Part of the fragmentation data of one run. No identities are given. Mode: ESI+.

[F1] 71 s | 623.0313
mz int
331.9554 34
393.9707 45
413.9774 30
415.9713 26
455.9871 30
475.9948 38
477.9900 48
540.0074 92
558.0191 34
623.0325 100

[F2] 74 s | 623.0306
mz int
331.9532 26
351.9607 25
393.9714 39
413.9775 25
455.9879 30
475.9950 28
477.9890 42
540.0062 80
558.0164 32
623.0311 100

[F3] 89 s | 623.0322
mz int
289.9442 18
331.9544 26
393.9731 28
413.9787 18
455.9869 29
475.9958 30
477.9912 32
540.0073 60
558.0155 27
623.0333 100

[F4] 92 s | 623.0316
mz int
331.9533 21
393.9708 38
413.9771 29
415.9725 19
455.9866 31
475.9927 25
477.9889 42
540.0068 77
558.0151 28
623.0316 100

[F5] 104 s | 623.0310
mz int
331.9540 21
393.9702 32
413.9775 23
415.9716 18
455.9878 24
475.9930 32
477.9882 32
540.0076 63
558.0176 24
623.0320 100

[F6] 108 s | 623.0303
mz int
331.9558 21
393.9702 38
413.9742 19
415.9727 15
455.9890 22
475.9934 24
477.9891 33
540.0071 66
558.0170 23
623.0314 100

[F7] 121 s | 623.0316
mz int
289.9452 22
331.9534 21
393.9703 38
413.9749 29
455.9877 26
475.9937 31
477.9880 44
540.0067 71
558.0190 28
623.0310 100

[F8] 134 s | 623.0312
mz int
331.9548 23
351.9597 17
393.9695 38
413.9771 27
455.9874 32
475.9943 26
477.9905 37
540.0070 71
558.0172 32
623.0309 100

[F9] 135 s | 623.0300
mz int
331.9528 30
393.9712 46
413.9767 24
415.9728 27
455.9879 29
475.9948 32
477.9896 43
540.0057 78
558.0167 30
623.0325 100

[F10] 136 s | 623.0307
mz int
289.9447 24
331.9537 23
393.9700 39
415.9733 24
455.9893 30
475.9948 35
477.9898 41
540.0073 79
558.0197 29
623.0333 100

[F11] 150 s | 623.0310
mz int
331.9551 20
393.9696 33
413.9772 22
415.9714 28
455.9895 24
475.9940 25
477.9898 44
540.0070 74
558.0173 25
623.0322 100

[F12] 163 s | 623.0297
mz int
289.9424 20
331.9518 25
351.9596 19
393.9712 36
455.9880 28
475.9928 28
477.9873 32
540.0060 69
558.0173 32
623.0310 100

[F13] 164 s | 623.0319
mz int
331.9536 22
393.9711 36
413.9774 29
455.9880 30
475.9926 34
477.9900 53
540.0087 89
558.0197 33
623.0313 100

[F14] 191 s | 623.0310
mz int
331.9543 27
351.9599 18
393.9692 35
413.9752 27
455.9891 21
475.9933 37
477.9897 46
540.0041 82
558.0213 27
623.0324 100

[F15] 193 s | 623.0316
mz int
393.9720 44
413.9757 26
415.9721 23
455.9889 18
475.9943 26
477.9910 29
540.0062 80
558.0146 33
623.0315 100

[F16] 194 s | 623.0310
mz int
289.9457 23
331.9536 23
393.9724 26
413.9769 20
415.9738 19
475.9935 30
477.9913 42
540.0079 71
623.0303 100

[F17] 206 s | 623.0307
mz int
331.9533 20
393.9713 28
413.9769 24
455.9880 26
475.9961 22
477.9881 34
540.0043 60
558.0140 29
623.0310 100

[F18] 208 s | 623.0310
mz int
125.9917 24
393.9702 34
413.9789 26
415.9722 32
455.9882 29
475.9948 34
477.9886 39
540.0048 97
558.0159 40
623.0329 100

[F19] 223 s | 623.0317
mz int
331.9533 23
351.9571 19
393.9712 36
413.9763 22
455.9860 31
475.9928 32
477.9893 35
540.0065 78
558.0156 31
623.0312 100

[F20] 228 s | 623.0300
mz int
289.9415 16
331.9533 29
393.9711 34
413.9796 17
455.9892 25
475.9942 25
477.9894 39
540.0053 66
558.0164 20
623.0322 100

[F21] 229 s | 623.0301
mz int
331.9529 23
351.9585 20
393.9697 38
413.9775 26
455.9884 31
475.9937 30
477.9889 46
540.0054 89
558.0179 29
623.0309 100

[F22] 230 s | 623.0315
mz int
331.9535 16
393.9699 29
413.9758 19
415.9707 17
455.9896 29
475.9920 22
477.9904 32
540.0068 71
558.0137 25
623.0313 100

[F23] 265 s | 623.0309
mz int
331.9531 28
351.9578 23
393.9702 40
413.9789 23
455.9877 24
475.9921 31
477.9887 42
540.0076 68
558.0164 32
623.0302 100

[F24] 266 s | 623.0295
mz int
289.9431 15
331.9532 26
393.9707 36
413.9759 22
415.9708 20
475.9919 29
477.9889 35
540.0058 65
558.0176 33
623.0303 100

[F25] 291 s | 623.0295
mz int
331.9531 21
393.9707 32
413.9771 23
415.9726 18
455.9858 23
475.9947 23
477.9905 40
540.0055 79
558.0162 31
623.0310 100

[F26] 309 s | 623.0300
mz int
331.9525 23
351.9584 22
393.9709 36
413.9762 25
455.9880 32
475.9958 26
477.9905 49
540.0057 88
558.0143 28
623.0325 100

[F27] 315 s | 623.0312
mz int
331.9532 24
393.9730 44
413.9793 28
415.9719 25
455.9871 24
475.9950 30
477.9906 40
540.0058 82
558.0179 29
623.0306 100

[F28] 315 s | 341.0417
mz int
123.0662 48
215.0918 15
216.1000 16
231.0874 17
323.0140 44
324.0177 11
325.0121 74
326.0150 14
339.0449 57
341.0428 100

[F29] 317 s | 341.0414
mz int
123.0662 36
215.0929 10
216.0995 13
231.0876 12
323.0140 37
324.0162 9
325.0121 56
326.0149 9
339.0448 62
341.0431 100

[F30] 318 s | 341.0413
mz int
123.0659 38
215.0928 12
216.1001 9
231.0881 12
323.0143 30
324.0198 8
325.0123 54
326.0171 9
339.0452 55
341.0428 100

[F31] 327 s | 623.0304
mz int
331.9542 28
393.9692 43
413.9779 19
415.9720 24
455.9881 23
475.9930 28
477.9869 45
540.0052 83
558.0138 26
623.0313 100

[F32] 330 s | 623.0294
mz int
331.9539 23
351.9593 20
393.9690 42
413.9766 27
455.9888 30
475.9922 28
477.9891 46
540.0057 89
558.0184 31
623.0321 100

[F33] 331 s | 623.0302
mz int
289.9437 21
393.9704 35
413.9778 29
415.9751 21
455.9873 24
475.9937 21
477.9913 37
540.0059 72
558.0182 28
623.0312 100

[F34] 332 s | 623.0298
mz int
331.9527 24
351.9587 22
393.9700 34
413.9784 22
455.9883 23
475.9948 27
477.9909 40
540.0057 79
558.0168 26
623.0311 100

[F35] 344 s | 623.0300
mz int
331.9547 25
393.9704 43
413.9759 21
415.9712 15
455.9874 27
475.9933 33
477.9882 49
540.0057 83
558.0179 29
623.0316 100

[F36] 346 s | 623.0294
mz int
331.9545 22
351.9613 24
393.9713 39
415.9718 22
455.9882 27
475.9935 31
477.9918 39
540.0061 70
558.0171 27
623.0312 100

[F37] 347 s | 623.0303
mz int
331.9557 29
351.9582 24
393.9709 41
413.9748 33
455.9875 22
475.9922 36
477.9902 42
540.0068 83
558.0145 29
623.0300 100

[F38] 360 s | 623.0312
mz int
331.9548 22
393.9725 26
413.9774 22
415.9732 19
455.9878 21
475.9922 30
477.9891 34
540.0061 61
558.0166 25
623.0317 100

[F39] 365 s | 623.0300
mz int
351.9602 24
393.9719 40
413.9758 22
415.9728 31
455.9875 24
475.9941 43
477.9897 40
540.0052 76
558.0170 30
623.0323 100

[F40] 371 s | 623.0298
mz int
331.9533 27
393.9713 37
413.9758 23
415.9727 20
455.9873 28
475.9944 26
477.9887 42
540.0068 80
558.0189 25
623.0322 100

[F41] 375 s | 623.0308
mz int
331.9524 24
393.9712 37
413.9781 23
415.9716 18
455.9876 24
475.9938 26
477.9890 35
540.0054 74
558.0151 26
623.0323 100

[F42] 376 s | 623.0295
mz int
289.9421 20
331.9544 29
351.9601 21
393.9706 53
413.9758 25
475.9933 29
477.9895 40
540.0059 91
558.0146 23
623.0316 100

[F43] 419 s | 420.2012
mz int
123.0660 18
130.0647 40
230.1163 18
257.1036 18
261.0978 26
273.0980 21
275.1144 19
291.1452 89
303.1453 100
304.1491 17

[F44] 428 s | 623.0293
mz int
331.9529 29
393.9720 33
413.9764 17
415.9738 18
455.9869 23
475.9947 23
477.9893 35
540.0054 75
558.0192 22
623.0322 100

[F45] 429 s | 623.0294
mz int
331.9538 25
351.9604 22
393.9709 41
413.9740 24
455.9899 25
475.9931 41
477.9893 44
540.0052 71
558.0161 26
623.0316 100

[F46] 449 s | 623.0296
mz int
331.9539 21
393.9705 37
413.9753 24
415.9709 18
455.9873 21
475.9908 26
477.9881 30
540.0054 73
558.0141 20
623.0313 100

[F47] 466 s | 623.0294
mz int
331.9532 24
351.9605 15
393.9691 39
413.9750 24
455.9862 27
475.9934 24
477.9882 45
540.0054 75
558.0186 28
623.0305 100

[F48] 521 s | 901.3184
mz int
165.0303 4
331.1312 16
377.0888 5
387.1931 23
395.1017 29
396.1026 5
433.1556 14
451.1637 100
452.1679 21
901.3228 31

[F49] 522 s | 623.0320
mz int
289.9417 26
351.9623 25
393.9708 46
413.9766 28
455.9854 36
475.9938 38
477.9930 46
540.0051 82
558.0154 28
623.0298 100

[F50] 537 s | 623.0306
mz int
331.9532 31
393.9733 39
413.9773 19
415.9714 19
455.9867 26
475.9942 29
477.9894 41
540.0061 68
558.0180 28
623.0309 100

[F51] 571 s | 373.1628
mz int
119.0489 100
120.0510 10
126.0545 10
208.1447 16
209.1283 43
218.1289 20
275.1756 23
292.2016 57
293.1859 22
302.1860 49

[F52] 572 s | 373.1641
mz int
119.0488 100
125.0706 6
208.1454 10
209.1286 29
218.1291 18
237.1109 9
275.1770 17
292.2022 27
293.1865 15
302.1858 26

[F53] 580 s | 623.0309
mz int
289.9443 22
351.9579 20
393.9718 37
413.9782 21
415.9720 20
455.9870 25
475.9934 28
477.9905 40
540.0062 66
623.0310 100

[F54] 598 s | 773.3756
mz int
83.0490 2
101.0596 2
175.0152 11
231.0781 7
275.0681 8
331.1299 100
332.1335 15
387.1927 99
388.1959 17
773.3771 6

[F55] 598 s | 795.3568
mz int
409.1741 100
410.1782 18
411.1788 2
795.3596 13

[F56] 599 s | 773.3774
mz int
83.0492 3
101.0592 4
175.0152 13
231.0777 7
275.0673 7
331.1299 100
332.1340 16
387.1931 94
388.1949 16
773.3762 6

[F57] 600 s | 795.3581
mz int
409.1744 100
410.1776 19
411.1812 3
795.3594 15

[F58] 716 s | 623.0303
mz int
331.9533 18
351.9615 20
393.9707 37
413.9776 24
415.9742 22
475.9931 28
477.9907 36
540.0072 70
558.0172 24
623.0308 100

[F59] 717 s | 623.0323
mz int
331.9534 27
351.9620 20
393.9718 35
413.9756 18
455.9872 23
475.9941 23
477.9890 31
540.0060 65
558.0153 23
623.0331 100

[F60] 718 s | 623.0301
mz int
331.9542 28
393.9709 37
413.9758 29
415.9723 23
455.9875 27
475.9927 23
477.9880 50
540.0063 84
558.0177 34
623.0315 100

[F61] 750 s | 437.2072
mz int
195.0121 25
204.0180 17
222.9915 12
261.0434 20
279.0544 22
279.1067 21
297.0648 33
298.1320 18
307.1377 63
437.2080 100

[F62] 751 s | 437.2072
mz int
195.0124 25
204.0175 14
235.0635 13
261.0434 22
279.0538 24
279.1055 20
297.0652 33
298.1321 16
307.1374 71
437.2081 100

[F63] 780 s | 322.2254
mz int
95.0857 15
131.0010 57
149.0110 28
211.2048 33
217.1278 21
223.0494 18
285.1734 32
285.2427 34
303.1844 28
322.2254 100

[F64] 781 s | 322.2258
mz int
85.1005 12
112.0276 20
131.0009 59
149.0111 19
211.2051 23
217.1271 27
285.1713 17
285.2423 29
303.1843 22
322.2255 100

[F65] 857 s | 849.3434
mz int
69.0332 7
155.0700 11
846.3347 5
846.8602 11
847.3644 12
849.3428 100

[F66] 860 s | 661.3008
mz int
455.1374 20
456.1401 4
605.2417 12
661.3032 100

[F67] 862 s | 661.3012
mz int
455.1367 24
456.1353 4
605.2390 11
661.3019 100

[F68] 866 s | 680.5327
mz int
112.0280 7
115.0864 10
231.1429 28
350.2580 33
350.7595 13
353.2661 100
354.2689 23
515.3951 24
515.8978 16
516.3998 5

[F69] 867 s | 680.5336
mz int
112.0277 8
115.0862 21
231.1427 28
350.2569 30
350.7594 14
351.3006 5
353.2661 100
354.2694 23
515.3955 25
515.8973 17

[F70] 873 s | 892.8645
mz int
69.0332 5
155.0699 14
173.0795 4
281.0980 3
889.8781 14
890.3818 14
890.8829 10
892.8615 100

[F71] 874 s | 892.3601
mz int
69.0334 13
155.0699 26
156.0741 3
173.0797 5
367.1356 4
889.3536 11
889.8757 17
890.3809 21
892.3608 100

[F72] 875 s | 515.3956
mz int
112.0278 36
131.0013 14
223.0486 23
231.1429 40
295.1935 14
331.2159 13
350.2576 100
350.7595 45
387.2425 16
515.3957 55

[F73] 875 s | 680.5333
mz int
115.0864 4
231.1431 9
350.2578 47
350.7595 21
351.2608 6
353.2658 100
354.2694 23
515.3959 26
515.8981 16
516.3984 6

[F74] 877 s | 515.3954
mz int
112.0281 35
223.0488 27
231.1433 35
313.2051 14
331.2159 15
350.2579 100
350.7598 42
351.2616 13
387.2421 15
515.3965 47

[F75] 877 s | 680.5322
mz int
115.0865 3
231.1431 10
350.2580 48
350.7601 21
351.2610 5
353.2661 100
354.2699 22
515.3964 26
515.8986 16
516.3995 6

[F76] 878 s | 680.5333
mz int
115.0864 3
231.1426 10
350.2578 53
350.7596 22
351.2608 6
353.2657 100
354.2694 23
515.3959 25
515.8973 16
516.3986 5

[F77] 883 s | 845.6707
mz int
350.2577 100
350.7595 45
351.2621 10
359.2626 4
515.3959 45
515.8973 30
516.3976 10
516.9009 3
680.5311 3
681.0366 2

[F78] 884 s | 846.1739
mz int
350.2578 100
350.7599 42
351.2604 11
352.2542 3
359.2617 4
515.3950 54
515.8965 36
516.3984 12
516.9025 4
681.0359 3

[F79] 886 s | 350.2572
mz int
95.0856 16
112.0280 21
131.0015 32
239.2374 20
295.1942 16
313.2037 11
313.2725 23
331.2152 19
335.2929 13
350.2568 100

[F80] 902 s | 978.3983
mz int
69.0339 5
155.0696 14
975.9181 11
976.4229 12
978.3981 100

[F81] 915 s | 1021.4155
mz int
69.0334 5
155.0702 17
1018.9421 12
1019.4391 14
1021.4168 100

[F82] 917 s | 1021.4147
mz int
69.0334 30
87.0433 5
155.0697 63
156.0731 8
173.0806 7
241.1059 12
259.1170 7
327.1417 4
453.1745 8
1021.4162 100

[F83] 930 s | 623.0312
mz int
165.0298 26
331.9531 26
393.9707 35
413.9778 27
455.9854 28
475.9932 32
477.9877 50
540.0048 75
558.0162 39
623.0303 100

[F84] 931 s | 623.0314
mz int
165.0288 11
289.9435 15
331.9537 20
393.9700 33
455.9866 18
475.9921 20
477.9907 24
540.0079 74
558.0165 21
623.0308 100

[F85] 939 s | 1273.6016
mz int
525.1804 2
581.2424 43
582.2466 12
583.2499 2
637.3052 100
638.3088 33
639.3121 6
1273.6014 52

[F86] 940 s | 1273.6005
mz int
581.2432 15
582.2471 4
637.3056 100
638.3094 34
639.3127 6
1273.6025 41

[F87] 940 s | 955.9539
mz int
525.1812 3
581.2434 31
582.2467 10
637.3056 100
638.3091 37
639.3112 8

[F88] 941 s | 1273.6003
mz int
581.2432 14
582.2468 4
637.3063 100
638.3094 33
639.3130 6
1273.6033 37

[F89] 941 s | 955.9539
mz int
525.1807 3
581.2429 33
582.2470 9
637.3055 100
638.3090 37
639.3116 8

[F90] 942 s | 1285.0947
mz int
637.3054 100
638.3087 33
659.2866 47
660.2892 18
966.4453 11
966.9454 10
1273.6033 43
1274.6058 37
1275.6112 13
1285.0941 29

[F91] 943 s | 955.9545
mz int
525.1802 3
581.2424 29
582.2456 10
637.3049 100
638.3083 36
639.3117 8

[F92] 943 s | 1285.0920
mz int
581.2435 9
637.3049 100
638.3088 36
639.3129 9
659.2870 51
660.2912 14
1273.6017 38
1274.6061 29
1275.6049 10
1285.0919 29

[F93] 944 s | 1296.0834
mz int
637.3058 15
659.2872 100
660.2903 36
661.2944 7
977.4354 18
977.9374 18
978.4393 10
1293.5973 11
1294.1082 8
1296.0865 31

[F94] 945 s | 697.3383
mz int
147.1166 9
337.0236 18
393.0858 35
525.1821 21
581.2429 40
582.2472 15
637.3041 100
638.3079 32
659.2880 25
660.2893 9

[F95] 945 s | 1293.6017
mz int
637.3053 30
638.3090 11
659.2875 100
660.2908 30
974.9559 9
975.4588 8
977.4365 20
977.9370 18
978.4384 10
1293.5979 17

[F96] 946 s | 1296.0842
mz int
637.3045 13
659.2874 100
660.2906 33
977.4366 25
977.9376 28
978.4384 16
1293.0912 10
1293.6056 13
1294.1002 10
1296.0881 41

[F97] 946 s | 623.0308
mz int
331.9539 25
393.9712 41
413.9782 26
455.9869 25
475.9947 27
477.9895 47
540.0049 78
558.0164 32
621.3100 43
623.0314 100

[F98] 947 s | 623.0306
mz int
331.9543 20
393.9715 28
413.9768 21
455.9863 26
475.9937 26
477.9893 36
540.0062 69
558.0177 24
621.3099 29
623.0309 100

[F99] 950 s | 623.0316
mz int
331.9534 23
393.9698 38
413.9767 26
415.9725 22
455.9879 27
475.9926 29
477.9894 41
540.0062 73
558.0174 30
623.0311 100

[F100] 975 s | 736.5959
mz int
245.1589 3
378.2892 24
378.7909 11
379.2917 2
381.2971 100
382.3012 19
557.4417 14
557.9432 8
558.4459 4

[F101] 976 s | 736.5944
mz int
378.2889 19
378.7908 9
379.2928 2
381.2969 100
382.3002 17
557.4421 11
557.9431 7
558.4442 3

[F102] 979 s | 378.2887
mz int
112.0272 13
131.0013 25
267.2684 22
323.2246 15
341.2339 15
341.3042 29
359.2472 14
378.2881 100

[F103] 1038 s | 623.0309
mz int
289.9443 19
331.9537 27
393.9709 35
413.9755 22
455.9876 33
475.9934 31
477.9907 36
540.0065 76
558.0170 28
623.0320 100

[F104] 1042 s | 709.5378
mz int
95.0854 7
97.0951 7
365.3024 100
366.3057 28
565.5093 11
566.5125 21
567.5153 23
568.5181 9
569.5223 10
707.5295 10

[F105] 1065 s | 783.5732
mz int
301.1412 6
393.2972 100
394.3006 25
395.3038 3
413.2662 49
414.2696 12

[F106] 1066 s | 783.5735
mz int
281.1726 2
301.1413 6
393.2977 100
394.3005 21
395.3035 3
413.2661 47
414.2700 11

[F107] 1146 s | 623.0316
mz int
331.9540 27
393.9691 33
413.9752 16
415.9722 16
455.9874 23
475.9926 22
477.9893 29
540.0057 64
558.0181 23
623.0309 100

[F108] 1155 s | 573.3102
mz int
573.3100 100

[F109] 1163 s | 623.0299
mz int
331.9542 34
393.9705 43
413.9767 25
415.9731 23
455.9859 28
475.9938 44
477.9903 44
540.0073 87
558.0178 32
623.0312 100

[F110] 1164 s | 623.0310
mz int
331.9532 28
393.9706 29
413.9763 24
415.9725 16
455.9861 21
475.9908 26
477.9883 42
540.0064 70
558.0157 26
623.0322 100

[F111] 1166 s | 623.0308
mz int
331.9538 28
393.9710 40
413.9766 30
415.9728 28
455.9886 32
475.9948 30
477.9884 37
540.0059 87
558.0156 27
623.0324 100

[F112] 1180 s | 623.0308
mz int
331.9525 22
393.9708 41
413.9785 24
415.9726 18
455.9875 31
475.9931 31
477.9909 36
540.0059 80
558.0165 27
623.0308 100

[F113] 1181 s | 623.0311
mz int
331.9529 32
393.9712 41
413.9759 24
415.9734 19
455.9874 30
475.9939 33
477.9910 44
540.0057 76
558.0162 28
623.0310 100

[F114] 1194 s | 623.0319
mz int
331.9548 22
351.9593 17
393.9701 36
413.9778 22
455.9879 21
475.9950 34
477.9899 43
540.0063 69
558.0165 31
623.0327 100

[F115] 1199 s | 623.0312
mz int
331.9530 29
393.9694 43
413.9765 34
415.9733 29
455.9885 31
475.9930 33
477.9901 45
540.0067 77
558.0154 38
623.0308 100

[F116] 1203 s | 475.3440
mz int
150.9691 22
193.0161 100
194.0165 21
209.0110 25
211.0266 26
227.0219 19
249.0791 32
267.0890 30
283.0843 21
475.3446 92

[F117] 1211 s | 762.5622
mz int
83.0855 4
95.0856 8
100.0754 100
101.0774 11
109.1002 5
563.5035 6
591.5362 10
605.5417 6
606.5445 5
762.5710 12

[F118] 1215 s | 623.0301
mz int
331.9522 31
351.9609 26
393.9716 51
413.9755 26
455.9872 38
475.9948 30
477.9906 56
540.0048 88
558.0173 46
623.0327 100

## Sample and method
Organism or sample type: Burkholderia cenocepacia
Instrument: impact II
Preparation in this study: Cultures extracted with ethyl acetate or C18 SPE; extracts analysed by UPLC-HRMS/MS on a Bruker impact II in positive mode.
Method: positive mode, impact II
Strain: J2315
Medium: M9 minimal medium
Extract: ethyl acetate
Data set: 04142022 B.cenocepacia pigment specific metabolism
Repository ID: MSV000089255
